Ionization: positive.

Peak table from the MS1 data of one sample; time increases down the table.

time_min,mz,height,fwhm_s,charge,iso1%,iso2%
14.47,438.406,2.0e1,3,-,-,-
14.47,125.967,1.4e1,7,-,-,-
14.47,526.413,1.3e1,3,-,-,-
14.48,490.431,2.3e1,3,-,-,-
14.48,1021.440,1.6e1,5,-,-,-
14.48,224.987,1.3e1,3,-,-,-
14.49,541.180,5.7e1,3,-,-,-
14.49,480.452,3.6e1,8,-,-,-
14.49,110.021,3.6e1,8,-,-,-
14.49,606.603,3.2e1,5,-,-,-
14.49,530.462,1.7e1,4,-,-,-
14.50,483.267,5.9e1,4,-,-,-
14.50,536.168,2.7e1,4,-,-,-
14.50,369.166,1.1e1,5,-,-,-
14.51,466.276,3.7e1,6,-,-,-
14.51,145.957,3.0e1,6,-,-,-
14.51,548.527,2.0e1,5,-,-,-
14.51,630.601,1.4e1,4,-,-,-
14.51,101.504,1.3e1,5,-,-,-
14.51,591.563,1.2e1,4,-,-,-
14.51,114.011,1.1e1,6,-,-,-
14.51,185.995,1.1e1,4,-,-,-
14.51,525.517,9.1e0,4,-,-,-
14.52,538.540,3.5e1,4,-,-,-
14.52,534.503,3.3e1,4,-,-,-
14.52,638.631,2.0e1,3,-,-,-
14.52,128.956,9.1e0,5,-,-,-
14.53,527.238,3.3e1,4,-,-,-
14.53,620.586,2.3e1,4,-,-,-
14.53,158.979,1.6e1,3,-,-,-
14.53,522.494,3.1e1,6,-,-,-
14.53,536.497,2.8e1,3,-,-,-
14.53,478.436,2.7e1,4,-,-,-
14.54,464.428,2.4e1,4,-,-,-
14.54,536.193,2.4e1,5,-,-,-
14.54,688.657,1.2e1,6,-,-,-
14.55,468.456,3.2e1,5,-,-,-
14.55,552.548,2.8e1,4,-,-,-
14.55,617.567,1.0e1,4,-,-,-
14.56,506.254,9.3e1,5,-,-,-
14.56,112.518,4.8e1,10,-,-,-
14.56,580.595,3.4e1,5,-,-,-
14.56,520.493,3.2e1,4,-,-,-
14.56,604.581,2.8e1,5,-,-,-
14.56,115.961,2.3e1,6,-,-,-
14.56,646.608,2.1e1,5,-,-,-
14.56,615.556,1.3e1,4,-,-,-
14.57,508.491,4.2e1,4,-,-,-
14.58,113.963,1.7e1,6,-,-,-
14.58,469.437,1.3e1,4,-,-,-
14.58,689.666,1.1e1,3,-,-,-
14.58,578.196,7.4e1,13,-,-,-
14.58,302.981,5.9e1,4,-,-,-
14.58,566.563,3.9e1,4,-,-,-
14.58,507.444,1.7e1,5,-,-,-
14.58,494.831,1.0e1,4,-,-,-
14.59,466.264,4.7e1,9,-,-,-
14.59,113.017,3.8e1,13,-,-,-
14.59,550.522,3.6e1,8,-,-,-
14.59,165.995,3.0e1,7,-,-,-
14.59,594.585,3.0e1,4,-,-,-
14.60,290.610,4.3e1,10,-,-,-
14.60,548.515,4.0e1,5,-,-,-
14.60,641.142,1.8e1,6,-,-,-
14.60,537.513,1.7e1,4,-,-,-
14.60,700.670,1.2e1,5,-,-,-
14.60,117.962,8.9e0,5,-,-,-
14.61,223.995,8.8e1,6,-,-,-
14.61,541.187,6.6e1,8,-,-,-
14.61,483.274,6.2e1,7,-,-,-
14.61,556.584,1.7e1,3,-,-,-
14.61,469.444,1.1e1,5,-,-,-
14.61,728.677,8.1e0,5,-,-,-
14.62,541.533,1.7e1,5,-,-,-
14.62,709.104,1.1e1,5,-,-,-
14.62,711.198,1.1e1,5,-,-,-
14.63,448.247,3.6e1,4,-,-,-
14.63,527.237,3.4e1,5,-,-,-
14.63,639.122,2.8e1,5,-,-,-
14.63,588.556,2.1e1,3,-,-,-
14.63,607.164,2.0e1,4,-,-,-
14.64,540.195,4.5e1,3,-,-,-
14.64,507.474,1.9e1,4,-,-,-
14.64,1022.541,6.1e0,4,-,-,-
14.64,536.515,3.2e1,3,-,-,-
14.64,454.433,2.3e1,6,-,-,-
14.65,624.624,3.5e1,10,-,-,-
14.65,702.681,1.2e1,4,-,-,-
14.65,101.012,1.0e1,4,-,-,-
14.66,241.884,2.8e1,4,-,-,-
14.66,629.602,1.2e1,4,-,-,-
14.67,540.547,3.2e1,3,-,-,-
14.67,589.533,1.6e1,5,-,-,-
14.68,618.590,3.5e1,6,-,-,-
14.68,608.608,3.4e1,3,-,-,-
14.68,158.970,1.6e1,4,-,-,-
14.69,637.298,6.0e1,5,-,-,-
14.69,562.536,4.6e1,6,-,-,-
14.69,560.516,2.8e1,8,-,-,-
14.69,636.633,3.1e1,6,-,-,-
14.69,633.606,1.5e1,7,-,-,-
14.71,616.571,2.6e1,4,-,-,-
14.71,728.704,9.1e0,5,-,-,-
14.72,302.981,5.2e1,3,-,-,-
14.72,574.519,3.1e1,4,-,-,-
14.73,508.485,5.1e1,6,-,-,-
14.73,540.198,3.7e1,4,-,-,-
14.74,140.994,6.9e1,6,-,-,-
14.74,484.474,2.9e1,4,-,-,-
14.74,497.488,1.9e1,4,-,-,-
14.75,141.977,9.3e1,5,-,-,-
14.75,566.561,4.3e1,7,-,-,-
14.75,572.520,2.6e1,3,-,-,-
14.75,602.555,2.6e1,4,-,-,-
14.75,614.584,2.5e1,3,-,-,-
14.75,101.510,1.5e1,14,-,-,-
14.75,714.659,1.4e1,6,-,-,-
14.75,602.566,3.4e1,5,-,-,-
14.75,137.971,2.0e1,4,-,-,-
14.76,243.884,6.2e1,10,-,-,-
14.76,632.626,3.3e1,2,-,-,-
14.76,545.471,1.7e1,5,-,-,-
14.77,536.517,6.0e1,4,-,-,-
14.77,112.517,4.3e1,12,-,-,-
14.77,519.467,2.0e1,7,-,-,-
14.78,504.456,2.7e1,6,-,-,-
14.78,100.012,2.3e1,14,-,-,-
14.78,587.534,1.4e1,4,-,-,-
14.78,629.562,1.4e1,4,-,-,-
14.79,538.537,5.2e1,9,-,-,-
14.79,562.526,4.4e1,5,-,-,-
14.79,540.531,4.3e1,4,-,-,-
14.79,639.133,2.4e1,5,-,-,-
14.79,581.568,2.3e1,8,-,-,-
14.79,605.580,2.0e1,4,-,-,-
14.79,113.974,1.8e1,7,-,-,-
14.80,520.480,5.5e1,6,-,-,-
14.80,496.485,5.2e1,6,-,-,-
14.80,562.542,4.5e1,4,-,-,-
14.80,492.462,3.7e1,5,-,-,-
14.80,291.604,1.2e1,3,-,-,-
14.80,525.520,2.3e1,4,-,-,-
14.80,478.431,1.9e1,3,-,-,-
14.80,497.480,1.8e1,4,-,-,-
14.80,597.585,1.7e1,5,-,-,-
14.81,588.546,3.2e1,5,-,-,-
14.81,609.592,2.3e1,2,-,-,-
14.81,114.019,1.1e1,5,-,-,-
14.82,112.515,4.4e1,4,-,-,-
14.82,591.573,2.9e1,6,-,-,-
14.83,186.982,5.8e1,9,-,-,-
14.83,532.491,4.1e1,4,-,-,-
14.83,468.442,3.8e1,6,-,-,-
14.83,456.450,1.9e1,5,-,-,-
14.83,101.007,1.9e1,7,-,-,-
14.83,575.500,1.8e1,3,-,-,-
14.83,440.410,1.1e1,3,-,-,-
14.84,494.481,6.0e1,5,-,-,-
14.84,506.475,5.1e1,4,1,48,-
14.85,492.452,3.4e1,6,-,-,-
14.85,516.475,2.4e1,5,-,-,-
14.86,270.093,1.5e1,4,-,-,-
14.86,164.000,1.1e1,5,-,-,-
14.86,719.723,8.1e0,6,-,-,-
14.86,110.021,4.3e1,4,-,-,-
14.86,484.480,3.6e1,5,-,-,-
14.86,579.588,2.2e1,3,-,-,-
14.87,606.596,5.7e1,7,-,-,-
14.87,546.504,5.1e1,5,-,-,-
14.87,284.919,3.9e1,8,-,-,-
14.87,476.439,1.4e1,5,-,-,-
14.87,291.907,1.0e1,4,-,-,-
14.88,535.484,3.2e1,6,-,-,-
14.88,638.673,2.7e1,4,-,-,-
14.88,313.906,2.3e1,4,-,-,-
14.88,286.904,2.1e1,5,-,-,-
14.88,556.477,1.8e1,4,-,-,-
14.88,483.466,1.7e1,3,-,-,-
14.89,522.503,6.6e1,10,-,-,-
14.89,549.525,2.7e1,4,-,-,-
14.89,137.963,2.5e1,3,-,-,-
14.89,178.994,2.3e1,8,-,-,-
14.89,158.975,2.3e1,5,-,-,-
14.90,186.985,7.4e1,9,-,-,-
14.90,606.583,5.9e1,10,-,-,-
14.90,101.071,4.6e1,24,-,-,-
14.90,101.505,2.6e1,3,-,-,-
14.91,594.590,5.7e1,6,-,-,-
14.91,572.512,3.9e1,6,-,-,-
14.91,619.571,2.6e1,5,-,-,-
14.91,598.591,2.3e1,5,-,-,-
14.91,156.992,2.2e1,3,-,-,-
14.91,538.536,7.4e1,4,-,-,-
14.91,649.648,2.7e1,4,-,-,-
14.91,113.964,2.5e1,8,-,-,-
14.91,125.976,2.0e1,6,-,-,-
14.92,550.535,6.2e1,6,-,-,-
14.92,100.955,1.9e1,4,-,-,-
14.93,622.609,4.1e1,4,-,-,-
14.93,686.651,3.6e1,9,-,-,-
14.94,646.614,3.7e1,3,-,-,-
14.94,650.647,3.5e1,4,-,-,-
14.94,495.483,2.1e1,4,-,-,-
14.94,702.702,1.4e1,5,-,-,-
14.95,113.015,7.3e1,14,-,-,-
14.95,566.563,6.1e1,6,-,-,-
14.95,498.502,5.0e1,6,-,-,-
14.95,241.889,3.6e1,6,-,-,-
14.95,553.550,3.2e1,4,-,-,-
14.95,468.457,3.1e1,4,-,-,-
14.95,516.459,2.4e1,5,-,-,-
14.95,584.631,1.3e1,5,-,-,-
14.95,174.962,1.2e1,5,-,-,-
14.96,100.013,4.1e1,9,-,-,-
14.96,586.512,2.4e1,4,-,-,-
14.97,608.626,4.8e1,5,-,-,-
14.97,146.978,1.8e1,5,-,-,-
14.97,243.888,8.0e1,6,-,-,-
14.97,510.499,7.0e1,10,-,-,-
14.97,590.559,5.8e1,4,-,-,-
14.97,576.557,5.6e1,3,-,-,-
14.97,101.067,4.3e1,4,-,-,-
14.97,547.495,2.5e1,4,-,-,-
14.98,520.486,6.5e1,5,-,-,-
14.98,484.489,3.6e1,5,-,-,-
14.98,137.964,2.9e1,7,-,-,-
14.99,622.633,6.1e1,10,-,-,-
14.99,505.242,5.8e1,4,-,-,-
14.99,560.525,5.6e1,4,-,-,-
14.99,677.666,2.2e1,6,-,-,-
15.00,578.571,7.3e1,6,-,-,-
15.00,660.635,3.9e1,5,-,-,-
15.00,113.962,2.7e1,3,-,-,-
15.01,541.555,2.8e1,8,-,-,-
15.02,494.466,6.0e1,12,-,-,-
15.02,636.637,5.2e1,3,-,-,-
15.02,624.634,4.7e1,5,-,-,-
15.02,284.912,4.2e1,5,-,-,-
15.02,597.596,2.4e1,2,-,-,-
15.02,620.605,5.7e1,6,-,-,-
15.02,450.410,1.7e1,8,-,-,-
15.03,596.607,4.7e1,4,-,-,-
15.03,674.629,3.2e1,4,-,-,-
15.03,561.534,2.7e1,6,-,-,-
15.03,456.441,2.1e1,3,-,-,-
15.03,103.953,1.6e1,8,-,-,-
15.04,554.550,5.9e1,4,-,-,-
15.04,581.582,3.8e1,5,-,-,-
15.04,286.909,3.0e1,4,-,-,-
15.05,186.984,8.8e1,4,-,-,-
15.05,496.487,6.4e1,7,-,-,-
15.05,618.599,6.2e1,4,-,-,-
15.05,634.634,5.5e1,4,-,-,-
15.05,482.474,5.5e1,8,-,-,-
15.06,537.521,3.7e1,4,-,-,-
15.06,617.581,3.1e1,4,-,-,-
15.06,640.637,2.8e1,5,-,-,-
15.06,113.518,1.4e1,3,-,-,-
15.06,486.558,9.1e0,4,-,-,-
15.08,608.610,7.2e1,12,-,-,-
15.08,630.590,3.8e1,6,1,61,-
15.08,117.961,3.7e1,9,-,-,-
15.08,114.014,3.4e1,8,-,-,-
15.08,661.668,2.8e1,4,-,-,-
15.08,243.887,9.8e1,9,-,-,-
15.08,563.533,4.8e1,6,-,-,-
15.08,549.520,4.7e1,9,-,-,-
15.08,586.524,3.5e1,5,-,-,-
15.08,656.614,2.3e1,5,-,-,-
15.09,592.577,7.2e1,7,1,49,-
15.09,508.477,6.9e1,7,-,-,-
15.09,610.623,6.3e1,5,-,-,-
15.09,584.573,3.7e1,4,-,-,-
15.09,183.967,3.7e1,9,-,-,-
15.09,499.488,1.7e1,5,-,-,-
15.09,726.700,1.7e1,6,-,-,-
15.09,272.890,1.5e1,4,-,-,-
15.10,100.012,8.5e1,41,-,-,-
15.10,568.573,7.7e1,5,-,-,-
15.10,646.617,5.7e1,8,-,-,-
15.10,632.592,4.9e1,5,-,-,-
15.10,245.883,4.7e1,10,-,-,-
15.10,602.562,4.6e1,4,-,-,-
15.10,553.548,4.6e1,5,-,-,-
15.10,113.965,3.7e1,10,-,-,-
15.10,605.585,3.4e1,5,-,-,-
15.10,111.278,1.2e1,4,-,-,-
15.11,622.631,7.1e1,6,-,-,-
15.11,590.556,6.5e1,5,-,-,-
15.11,494.463,5.7e1,6,-,-,-
15.11,532.493,5.4e1,6,-,-,-
15.11,676.644,3.6e1,4,-,-,-
15.11,690.696,2.8e1,5,-,-,-
15.12,534.496,7.1e1,14,-,-,-
15.12,444.456,1.0e1,4,-,-,-
15.13,110.019,7.4e1,19,-,-,-
15.13,662.657,4.1e1,3,1,62,-
15.13,497.475,2.6e1,5,-,-,-
15.13,562.534,8.5e1,10,-,-,-
15.13,546.504,6.9e1,5,-,-,-
15.13,542.538,4.0e1,7,-,-,-
15.13,551.522,3.9e1,6,-,-,-
15.13,464.422,1.6e1,6,-,-,-
15.14,580.568,7.4e1,6,-,-,-
15.14,207.019,1.7e1,4,-,-,-
15.15,666.653,4.2e1,5,-,-,-
15.15,572.518,4.0e1,3,-,-,-
15.15,676.687,4.0e1,5,-,-,-
15.15,156.993,2.2e1,5,-,-,-
15.16,630.593,5.5e1,5,-,-,-
15.16,565.547,4.6e1,3,-,-,-
15.16,530.482,3.1e1,4,-,-,-
15.16,692.700,2.6e1,4,-,-,-
15.16,519.470,2.6e1,4,-,-,-
15.16,529.537,1.6e1,4,-,-,-
15.17,224.986,3.4e1,3,-,-,-
15.17,137.967,3.3e1,6,-,-,-
15.17,466.430,3.1e1,5,-,-,-
15.17,103.957,2.5e1,5,-,-,-
15.18,115.967,8.0e1,26,-,-,-
15.18,138.980,5.5e1,18,-,-,-
15.18,662.646,5.0e1,3,-,-,-
15.18,525.517,4.3e1,3,-,-,-
15.18,163.992,2.1e1,5,-,-,-
15.19,165.994,7.7e1,25,-,-,-
15.19,618.591,7.3e1,8,-,-,-
15.19,494.467,6.8e1,4,-,-,-
15.19,608.592,6.6e1,6,-,-,-
15.19,142.994,6.0e1,4,-,-,-
15.19,483.462,2.4e1,7,-,-,-
15.19,185.991,1.9e1,3,-,-,-
15.19,566.557,8.1e1,5,-,-,-
15.19,562.542,7.8e1,6,-,-,-
15.19,101.508,5.1e1,39,-,-,-
15.19,101.010,4.5e1,22,-,-,-
15.19,124.966,1.9e1,7,-,-,-
15.20,568.583,7.2e1,5,-,-,-
15.20,610.612,7.0e1,6,-,-,-
15.20,575.513,3.7e1,3,-,-,-
15.21,520.495,7.2e1,5,-,-,-
15.21,596.609,6.2e1,6,-,-,-
15.21,506.461,4.8e1,4,-,-,-
15.21,675.642,2.8e1,3,-,-,-
15.22,548.513,9.5e1,24,-,-,-
15.22,484.479,5.1e1,8,-,-,-
15.22,647.633,3.7e1,3,-,-,-
15.22,556.578,3.6e1,4,-,-,-
15.22,101.964,2.1e1,4,-,-,-
15.22,732.728,2.0e1,3,-,-,-
15.22,713.657,1.5e1,4,-,-,-
15.23,535.508,3.6e1,6,-,-,-
15.23,661.627,3.4e1,4,-,-,-
15.23,102.504,1.4e1,4,-,-,-
15.24,660.638,6.8e1,8,-,-,-
15.24,670.617,4.8e1,5,-,-,-
15.24,631.575,3.5e1,3,-,-,-
15.24,509.482,3.5e1,13,-,-,-
15.24,693.669,1.7e1,3,-,-,-
15.24,108.515,1.0e1,3,-,-,-
15.24,604.580,7.6e1,11,-,-,-
15.24,520.488,7.2e1,9,-,-,-
15.24,664.656,5.2e1,6,-,-,-
15.24,117.962,4.1e1,5,-,-,-
15.24,589.545,3.7e1,3,-,-,-
15.24,113.973,2.5e1,4,-,-,-
15.25,602.561,7.9e1,7,-,-,-
15.25,560.512,7.1e1,7,-,-,-
15.25,563.558,5.9e1,8,-,-,-
15.25,114.016,4.4e1,7,-,-,-
15.25,494.807,2.1e1,6,-,-,-
15.25,464.415,2.0e1,5,-,-,-
15.25,101.961,1.8e1,8,-,-,-
15.25,705.700,1.6e1,5,-,-,-
15.26,584.545,5.1e1,6,-,-,-
15.27,565.547,5.2e1,5,-,-,-
15.27,346.241,2.2e1,4,-,-,-
15.28,498.485,4.5e1,5,-,-,-
15.28,514.519,3.5e1,6,-,-,-
15.28,113.517,1.8e1,4,-,-,-
15.28,555.449,1.8e1,4,-,-,-
15.29,566.562,9.6e1,6,-,-,-
15.29,345.243,8.4e1,8,-,-,-
15.29,636.636,7.4e1,10,-,-,-
15.29,662.648,5.9e1,5,1,57,-
15.29,482.467,5.1e1,5,-,-,-
15.29,379.251,4.3e1,4,-,-,-
15.29,629.584,2.5e1,3,-,-,-
15.29,454.415,2.0e1,3,-,-,-
15.29,304.903,1.2e1,4,-,-,-
15.30,522.497,9.8e1,25,-,-,-
15.30,526.520,7.5e1,3,-,-,-
15.30,551.521,5.2e1,7,-,-,-
15.30,128.953,1.4e1,4,-,-,-
15.30,623.616,5.7e1,8,-,-,-
15.30,137.967,3.5e1,7,-,-,-
15.30,542.560,3.3e1,6,-,-,-
15.30,478.426,3.2e1,4,-,-,-
15.30,583.616,2.7e1,5,-,-,-
15.30,185.988,1.7e1,9,-,-,-
15.31,144.985,8.6e1,11,-,-,-
